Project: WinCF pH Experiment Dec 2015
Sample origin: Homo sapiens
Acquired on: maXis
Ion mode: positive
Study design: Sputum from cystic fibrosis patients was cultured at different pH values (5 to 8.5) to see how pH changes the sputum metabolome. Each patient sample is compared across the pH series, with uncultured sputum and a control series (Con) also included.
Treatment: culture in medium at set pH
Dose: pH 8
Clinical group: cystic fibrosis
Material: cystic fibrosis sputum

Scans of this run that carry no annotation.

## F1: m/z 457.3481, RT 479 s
mz: 457.3510, int: 999 / mz: 342.3008, int: 205 / mz: 325.3072, int: 307 / mz: 199.1677, int: 226 / mz: 189.0302, int: 201 / mz: 184.0703, int: 212 / mz: 174.1473, int: 377 / mz: 156.1392, int: 205 / mz: 116.1058, int: 186 / mz: 95.0869, int: 267

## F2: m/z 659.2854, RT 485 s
mz: 659.2861, int: 999 / mz: 521.5079, int: 264 / mz: 520.5087, int: 191 / mz: 502.5010, int: 183 / mz: 433.1812, int: 183 / mz: 343.1877, int: 199 / mz: 343.1292, int: 183 / mz: 264.2642, int: 225 / mz: 204.0821, int: 201 / mz: 104.1042, int: 195

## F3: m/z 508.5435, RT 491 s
mz: 508.5452, int: 999 / mz: 307.2271, int: 70 / mz: 284.2939, int: 67 / mz: 258.2714, int: 85 / mz: 254.2819, int: 82 / mz: 226.1158, int: 64 / mz: 180.1711, int: 61 / mz: 167.1460, int: 72 / mz: 161.1357, int: 72 / mz: 133.0883, int: 63

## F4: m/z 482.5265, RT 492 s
mz: 482.5263, int: 999 / mz: 465.5202, int: 203 / mz: 464.5194, int: 169 / mz: 341.3019, int: 123 / mz: 292.1140, int: 101 / mz: 282.3140, int: 134 / mz: 258.2798, int: 153 / mz: 254.2833, int: 273 / mz: 125.0983, int: 107 / mz: 104.1094, int: 110

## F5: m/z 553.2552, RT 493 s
mz: 553.2524, int: 999 / mz: 452.2706, int: 75 / mz: 419.1821, int: 123 / mz: 409.3697, int: 106 / mz: 335.3302, int: 75 / mz: 312.3774, int: 84 / mz: 286.3069, int: 83 / mz: 225.0561, int: 77 / mz: 130.0557, int: 75 / mz: 109.1019, int: 74

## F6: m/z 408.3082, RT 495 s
mz: 266.1656, int: 52 / mz: 265.2666, int: 132 / mz: 264.2659, int: 513 / mz: 250.1750, int: 85 / mz: 185.0728, int: 108 / mz: 184.0724, int: 999 / mz: 149.1273, int: 61 / mz: 125.0000, int: 76 / mz: 107.0868, int: 54 / mz: 95.0843, int: 82

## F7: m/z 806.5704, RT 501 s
mz: 806.5624, int: 50 / mz: 749.5104, int: 68 / mz: 745.4788, int: 35 / mz: 637.3091, int: 50 / mz: 389.2983, int: 32 / mz: 361.2717, int: 125 / mz: 186.0759, int: 61 / mz: 185.0751, int: 117 / mz: 184.0725, int: 999 / mz: 168.1114, int: 41

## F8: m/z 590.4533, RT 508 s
mz: 590.4558, int: 531 / mz: 588.4406, int: 281 / mz: 305.2411, int: 234 / mz: 282.2779, int: 239 / mz: 264.2646, int: 222 / mz: 184.0715, int: 473 / mz: 138.0525, int: 274 / mz: 105.1046, int: 190 / mz: 104.1078, int: 999 / mz: 91.0593, int: 199

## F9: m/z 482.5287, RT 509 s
mz: 482.5258, int: 999 / mz: 464.5128, int: 103 / mz: 441.3423, int: 98 / mz: 341.3007, int: 133 / mz: 258.2730, int: 215 / mz: 254.2819, int: 320 / mz: 215.0455, int: 147 / mz: 184.0759, int: 104 / mz: 109.1037, int: 162 / mz: 97.0503, int: 97

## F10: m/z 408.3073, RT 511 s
mz: 279.2168, int: 101 / mz: 265.2695, int: 159 / mz: 264.2685, int: 437 / mz: 250.1752, int: 252 / mz: 206.1469, int: 155 / mz: 184.0723, int: 999 / mz: 178.1191, int: 218 / mz: 165.1102, int: 144 / mz: 150.0861, int: 323 / mz: 124.9990, int: 412

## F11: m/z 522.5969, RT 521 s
mz: 522.5960, int: 999 / mz: 520.4578, int: 41 / mz: 351.3877, int: 42 / mz: 350.3748, int: 43 / mz: 270.3139, int: 63 / mz: 237.2229, int: 29 / mz: 165.1604, int: 30 / mz: 133.0849, int: 30 / mz: 125.0786, int: 30 / mz: 104.1064, int: 31

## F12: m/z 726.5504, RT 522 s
mz: 666.4800, int: 555 / mz: 542.4930, int: 308 / mz: 392.2904, int: 223 / mz: 390.2824, int: 284 / mz: 363.2860, int: 488 / mz: 361.2742, int: 264 / mz: 339.2874, int: 999 / mz: 337.2716, int: 542 / mz: 185.0730, int: 217 / mz: 184.0733, int: 622
